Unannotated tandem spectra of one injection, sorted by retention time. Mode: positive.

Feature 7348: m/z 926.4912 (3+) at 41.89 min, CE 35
389.330 13
502.450 9
757.390 5
766.656 6
800.712 8
801.548 4
809.908 5
810.610 6
878.029 5
878.664 5
884.071 4
905.690 6
908.042 14
909.033 7
945.053 5
1089.020 7
1120.139 7
1129.537 9
1130.141 7
1138.720 19
1139.396 5
1159.725 9
1177.022 4
1186.420 36
1195.369 100
1196.220 4
1246.720 6
1259.349 81
1316.559 19
1885.248 14
1911.420 27
1941.778 6
1961.248 8
1976.144 6
1992.630 8
1994.264 5

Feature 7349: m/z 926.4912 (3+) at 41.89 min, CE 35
502.444 4
757.659 5
801.169 6
809.986 3
877.920 6
878.682 5
908.002 4
913.607 3
952.818 5
1064.025 7
1089.130 4
1129.467 10
1138.519 6
1139.676 12
1178.379 4
1186.453 8
1195.350 31
1196.275 10
1259.098 18
1259.876 26
1753.621 4
1911.498 16
1912.273 13
1915.396 4
1925.687 15
1932.944 14
1938.299 5
1947.078 22
1968.453 10
1969.828 100
1977.038 44
1980.216 9
1981.918 9
1984.454 4
1986.353 11
1987.366 8

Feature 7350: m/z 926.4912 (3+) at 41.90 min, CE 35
810.028 14
1029.617 10
1139.535 9
1186.220 13
1195.063 34
1316.515 8
1792.490 6
1824.159 15
1860.270 7
1872.004 9
1895.385 13
1897.993 10
1908.355 14
1913.191 38
1929.036 12
1933.907 69
1934.546 33
1943.031 12
1951.765 10
1953.606 9
1956.243 100
1957.616 34
1960.559 14
1961.457 93
1962.256 59
1963.160 48
1966.196 7
1968.755 24
1973.716 20
1974.925 37
1975.717 18
1979.027 37
1987.363 39
1989.802 35
1994.382 17
1998.356 29

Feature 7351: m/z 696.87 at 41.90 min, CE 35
320.125 11
479.304 6
503.759 10
523.880 7
526.156 7
528.393 16
548.422 8
549.203 7
564.537 10
576.375 21
581.968 8
590.418 12
592.704 7
595.659 7
606.348 18
624.505 10
632.969 15
638.111 12
639.558 7
646.998 100
648.800 11
649.681 7
653.853 8
657.644 9
659.641 27
660.537 7
668.912 14
670.760 19
671.567 23
674.706 8
677.996 40
681.456 7
684.309 10
685.172 9
686.350 54
687.195 7

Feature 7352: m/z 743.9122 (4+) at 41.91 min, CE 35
564.043 3
670.301 8
676.326 6
690.396 8
694.324 4
695.409 3
700.719 8
703.357 4
722.524 17
724.315 4
725.572 11
774.178 5
787.743 7
811.958 27
819.901 5
842.211 4
844.382 6
882.573 8
911.546 7
920.156 28
928.816 9
941.021 3
1060.512 4
1846.334 4
1851.349 4
1853.669 6
1902.454 8
1908.683 7
1919.374 8
1957.702 15
1967.612 65
1976.838 5
1982.473 28
1987.405 100
1993.837 12
1995.719 8

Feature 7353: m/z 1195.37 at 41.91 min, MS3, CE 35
327.491 12
603.979 7
798.492 36
936.965 13
995.674 38
1056.459 9
1058.958 78
1072.731 64
1141.752 20
1142.730 100
1145.603 47
1176.972 26

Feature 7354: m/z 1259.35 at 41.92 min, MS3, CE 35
567.601 11
639.192 4
749.321 9
858.270 25
1005.928 10
1097.161 52
1119.442 58
1121.821 23
1138.752 49
1153.388 6
1195.192 100
1230.401 45
1240.874 24

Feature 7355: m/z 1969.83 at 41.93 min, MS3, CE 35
1730.424 6
1733.620 43
1756.803 6
1758.168 3
1819.734 3
1825.258 8
1832.378 4
1840.509 7
1846.849 44
1851.843 5
1857.220 26
1872.023 22
1899.792 18
1908.471 9
1918.927 75
1929.976 4
1937.686 5
1940.976 3
1941.693 30
1944.640 7
1951.038 25
1952.895 4
1959.091 100

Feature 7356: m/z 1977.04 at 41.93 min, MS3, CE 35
1753.210 4
1773.521 7
1792.401 39
1826.396 3
1843.732 14
1848.854 4
1850.845 5
1856.254 73
1857.331 7
1858.889 12
1894.623 15
1896.668 7
1918.201 10
1921.535 19
1928.704 5
1933.158 7
1938.204 4
1949.720 100
1955.934 6
1958.918 7
1960.530 4
1964.546 23
1968.582 18
1969.355 17
1970.739 6
1971.386 11
1972.380 32

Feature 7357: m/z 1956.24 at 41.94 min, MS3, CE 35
927.553 6
1611.533 6
1643.183 20
1747.227 25
1800.606 7
1810.580 6
1824.424 5
1837.071 100
1845.465 9
1852.718 9
1855.326 23
1859.389 48
1865.988 7
1873.643 5
1888.922 10
1899.705 12
1911.111 54
1912.459 45
1914.692 5
1922.526 4
1926.460 11
1927.202 5
1931.033 16
1935.395 67
1937.188 20
1939.753 29
1941.729 16
1942.433 7
1954.429 18

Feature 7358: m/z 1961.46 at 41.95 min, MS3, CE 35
546.296 6
1637.337 4
1716.210 39
1775.295 4
1797.100 83
1836.365 5
1851.920 5
1854.738 38
1876.857 18
1889.325 9
1899.805 8
1907.992 7
1909.534 23
1915.125 13
1923.072 10
1925.527 5
1927.406 8
1932.160 18
1935.929 19
1936.707 3
1945.256 9
1946.667 12
1947.900 8
1950.635 20
1957.253 100
1958.299 9

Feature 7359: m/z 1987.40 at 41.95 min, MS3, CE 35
1803.346 3
1840.085 7
1847.745 35
1861.394 9
1886.923 33
1895.248 7
1895.952 50
1924.912 3
1926.667 4
1928.527 4
1936.381 4
1937.333 4
1947.523 19
1949.337 9
1953.260 8
1954.239 5
1955.838 39
1957.910 100
1960.740 24
1963.476 5
1968.666 6
1975.692 38
1978.256 25
1982.538 45
1983.472 9
1985.316 8

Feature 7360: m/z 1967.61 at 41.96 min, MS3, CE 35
694.217 5
1671.686 10
1752.031 4
1756.638 20
1786.392 7
1792.680 29
1812.054 5
1823.883 40
1842.597 25
1844.895 16
1852.393 20
1855.660 6
1864.041 8
1865.589 7
1875.990 41
1878.638 4
1882.741 3
1889.823 6
1903.116 10
1905.484 100
1906.133 7
1908.709 74
1912.889 6
1921.060 10
1926.131 7
1928.312 4
1930.659 9
1931.584 4
1935.711 8
1940.641 36
1947.928 9
1958.979 32
1959.647 7
1961.559 90
1962.628 5
1964.626 6

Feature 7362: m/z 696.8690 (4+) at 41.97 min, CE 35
492.847 9
638.572 10
647.177 16
671.548 11
684.406 7
685.562 12
737.927 38
738.652 9
747.205 13
762.407 8
770.865 7
808.916 9
837.892 10
850.892 8
889.665 18
1006.701 7
1056.611 9
1292.813 11
1779.433 8
1827.121 12
1892.435 18
1926.623 9
1935.585 12
1943.411 73
1946.603 100
1948.055 60
1953.604 46
1957.161 37
1967.544 9
1980.120 60
1984.928 18
1989.219 18
1994.773 25
1997.233 17
1997.962 22
1998.750 43

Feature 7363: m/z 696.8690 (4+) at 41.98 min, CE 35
492.549 4
528.229 4
639.061 8
647.105 26
671.822 4
681.048 5
685.314 5
716.187 6
737.964 11
738.705 23
747.294 6
770.949 9
792.023 6
795.015 4
808.866 9
817.580 4
851.445 10
861.376 4
889.723 4
950.364 8
1006.623 8
1007.273 8
1156.046 8
1212.833 11
1292.744 6
1794.094 5
1859.932 5
1923.667 12
1933.258 44
1936.927 4
1966.774 8
1970.235 4
1970.950 18
1983.327 17
1985.281 100
1986.488 10

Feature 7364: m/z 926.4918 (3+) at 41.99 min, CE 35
389.362 6
572.153 4
856.285 4
863.013 4
885.288 5
897.865 4
900.537 4
908.044 8
915.022 11
981.408 7
993.825 5
1129.950 6
1138.820 7
1159.744 6
1186.762 14
1195.196 23
1195.838 21
1259.163 23
1259.839 13
1316.556 5
1619.899 5
1782.001 4
1896.769 34
1923.190 6
1926.499 4
1936.175 5
1937.086 10
1942.243 6
1952.263 30
1962.755 9
1963.680 100
1975.482 45
1977.724 17
1979.257 29
1995.838 47
1998.630 27

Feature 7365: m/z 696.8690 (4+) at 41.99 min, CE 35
646.891 14
647.576 13
667.054 7
677.211 7
738.238 38
755.427 13
806.943 19
820.965 10
1006.883 19
1056.115 7
1056.736 9
1212.397 11
1292.555 9
1699.788 9
1839.484 19
1857.159 15
1860.175 18
1903.058 54
1912.058 8
1920.318 12
1923.059 20
1944.376 23
1948.337 30
1950.422 17
1951.552 8
1952.575 23
1954.897 10
1967.536 10
1971.088 11
1975.183 17
1981.682 100
1982.291 25
1986.719 14
1989.945 15
1993.483 52
1999.437 9

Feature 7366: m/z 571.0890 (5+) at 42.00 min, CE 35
653.030 41
1773.310 6
1894.888 10
1896.502 12
1929.540 14
1930.802 16
1939.549 4
1941.992 4
1944.464 49
1948.835 18
1950.585 15
1951.511 100
1966.881 4
1967.951 15
1982.566 3
1984.285 19
1990.509 19

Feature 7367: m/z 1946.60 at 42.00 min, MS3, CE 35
892.536 5
1693.769 32
1718.386 6
1720.780 10
1742.895 8
1743.842 97
1768.107 8
1776.240 88
1799.140 7
1823.633 26
1826.829 6
1830.530 44
1834.495 11
1839.362 100
1853.855 13
1864.243 8
1866.699 6
1870.366 9
1879.481 27
1881.641 6
1890.039 26
1897.035 9
1903.003 9
1907.167 6
1910.869 19
1912.807 14
1913.603 11
1916.870 7
1922.549 16
1928.789 28
1934.166 11
1937.236 54
1937.838 6
1940.875 16
1943.364 6
1944.651 6

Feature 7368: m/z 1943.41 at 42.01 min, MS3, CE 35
1666.258 33
1733.604 38
1736.173 15
1749.429 11
1766.347 10
1791.657 10
1802.057 14
1812.847 44
1818.370 100
1822.109 16
1824.181 13
1829.514 17
1835.301 15
1839.290 18
1844.313 48
1845.719 12
1856.821 83
1865.005 10
1867.111 10
1869.323 29
1882.658 66
1888.869 12
1898.821 54
1903.031 16
1906.335 38
1907.150 58
1910.767 25
1917.226 9
1918.376 9
1921.924 92
1927.813 39
1930.205 69
1931.846 10
1938.714 29
1940.356 25
1941.074 17

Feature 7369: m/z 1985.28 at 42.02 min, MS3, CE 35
1719.584 11
1736.613 4
1846.364 3
1877.667 5
1878.312 10
1888.293 4
1900.288 37
1903.770 23
1904.848 5
1907.794 7
1913.276 23
1926.763 12
1929.840 4
1931.412 25
1933.798 14
1944.790 7
1952.396 3
1955.696 3
1957.756 3
1959.041 10
1961.223 7
1962.755 7
1966.086 9
1966.991 57
1972.726 77
1973.483 100
1974.237 5
1975.459 7
1979.677 4
1980.820 28

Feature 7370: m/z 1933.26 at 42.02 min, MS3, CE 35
591.527 6
815.236 6
1608.311 3
1661.454 8
1671.126 12
1742.220 4
1766.300 9
1784.366 100
1785.813 3
1809.101 12
1823.654 3
1846.163 7
1864.678 27
1866.681 5
1888.271 17
1899.304 20
1903.300 20
1905.098 7
1909.074 31
1912.330 24
1926.023 5

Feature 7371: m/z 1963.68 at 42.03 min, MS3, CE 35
1016.587 4
1738.094 4
1776.318 5
1790.522 4
1847.937 5
1859.848 6
1868.035 25
1876.662 5
1877.392 8
1878.771 3
1882.893 29
1886.350 5
1893.584 3
1900.937 9
1901.985 3
1907.570 14
1916.369 14
1917.119 37
1921.829 10
1922.630 6
1923.899 24
1930.524 10
1931.179 4
1937.770 100
1938.686 15
1942.031 9
1943.195 14
1944.029 4
1945.618 15
1946.294 9
1951.645 6
1952.837 5
1955.882 12
1959.456 6

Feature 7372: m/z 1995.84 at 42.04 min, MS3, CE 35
1722.567 16
1878.712 7
1879.454 5
1893.248 5
1899.792 18
1904.644 3
1918.553 21
1928.170 14
1933.917 25
1938.163 8
1943.475 6
1947.465 3
1954.888 19
1957.159 81
1959.263 53
1960.705 7
1962.078 4
1963.007 14
1968.330 6
1969.142 5
1971.075 100
1972.030 60
1982.242 15
1988.967 3
1991.306 5
1992.090 3

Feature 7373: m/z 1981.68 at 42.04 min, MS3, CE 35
1250.713 3
1484.910 6
1821.820 19
1823.580 20
1853.785 7
1864.427 13
1865.181 8
1869.852 10
1877.007 60
1888.370 10
1890.053 77
1897.100 5
1922.889 50
1923.819 6
1933.381 27
1936.987 15
1939.533 15
1940.162 12
1951.690 34
1954.172 91
1958.494 18
1960.424 29
1961.140 5
1961.786 4
1963.019 100
1964.194 27
1964.923 72
1974.361 99
1977.220 3
1978.540 17

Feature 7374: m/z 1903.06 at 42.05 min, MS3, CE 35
1577.103 5
1623.940 5
1773.738 100
1837.071 3
1844.342 3
1848.947 4
1854.218 3
1868.094 4
1873.394 4
1878.105 27
1886.486 15
1898.601 45

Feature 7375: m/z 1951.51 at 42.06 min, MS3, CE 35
983.535 4
1662.349 3
1758.458 6
1797.038 3
1808.872 19
1815.867 16
1850.225 3
1854.783 5
1857.400 9
1861.426 6
1862.195 3
1893.973 3
1898.661 13
1900.641 9
1907.188 12
1909.759 5
1910.375 8
1912.134 4
1913.485 5
1917.276 100
1921.874 11
1924.761 4
1933.538 3
1935.875 25
1936.581 14
1937.403 6
1938.741 10
1941.582 11
1942.535 11
1944.383 5
1946.277 9
1946.907 15

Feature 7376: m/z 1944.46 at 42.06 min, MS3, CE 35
1696.995 17
1774.584 7
1775.521 9
1786.238 4
1788.696 4
1812.320 3
1827.614 54
1829.220 11
1829.941 5
1837.177 31
1843.393 6
1858.035 6
1865.709 5
1873.071 3
1890.357 7
1892.294 11
1898.700 16
1900.621 8
1901.854 29
1928.984 100
1933.798 20
1936.719 14
1942.002 17

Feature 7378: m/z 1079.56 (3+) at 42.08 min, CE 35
502.384 8
963.634 7
995.612 10
1029.861 11
1030.681 16
1039.025 17
1061.788 8
1128.334 9
1137.155 8
1144.196 7
1159.549 10
1160.946 7
1246.812 9
1317.837 9
1358.748 7
1367.957 28
1389.726 15
1415.160 10
1415.860 23
1424.534 73
1425.360 8
1488.407 42
1817.874 10
1889.031 13
1896.939 7
1903.238 21
1911.773 39
1921.007 11
1963.689 7
1965.840 19
1975.456 17
1982.849 25
1984.136 7
1987.859 12
1990.037 100
1996.510 9

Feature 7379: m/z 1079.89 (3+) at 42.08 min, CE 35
502.412 4
987.140 8
995.416 5
996.339 3
1020.795 3
1024.743 7
1030.447 7
1039.261 3
1137.284 7
1159.504 6
1160.672 5
1218.873 6
1246.639 6
1283.828 4
1317.850 4
1318.806 6
1359.408 5
1367.966 14
1390.079 4
1405.983 4
1415.910 9
1424.527 32
1425.327 11
1488.154 3
1488.831 14
1817.406 13
1886.907 4
1948.048 39
1956.318 17
1964.573 23
1967.669 9
1974.442 100
1975.836 6
1981.319 11
1992.085 7
1999.533 5

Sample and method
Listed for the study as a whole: food metagenome, blank sample
Mass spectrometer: LTQ-FT (Thermo Fisher Scientific)
Sample: food: Pork sausage Vienna; organism: food metagenome
Title: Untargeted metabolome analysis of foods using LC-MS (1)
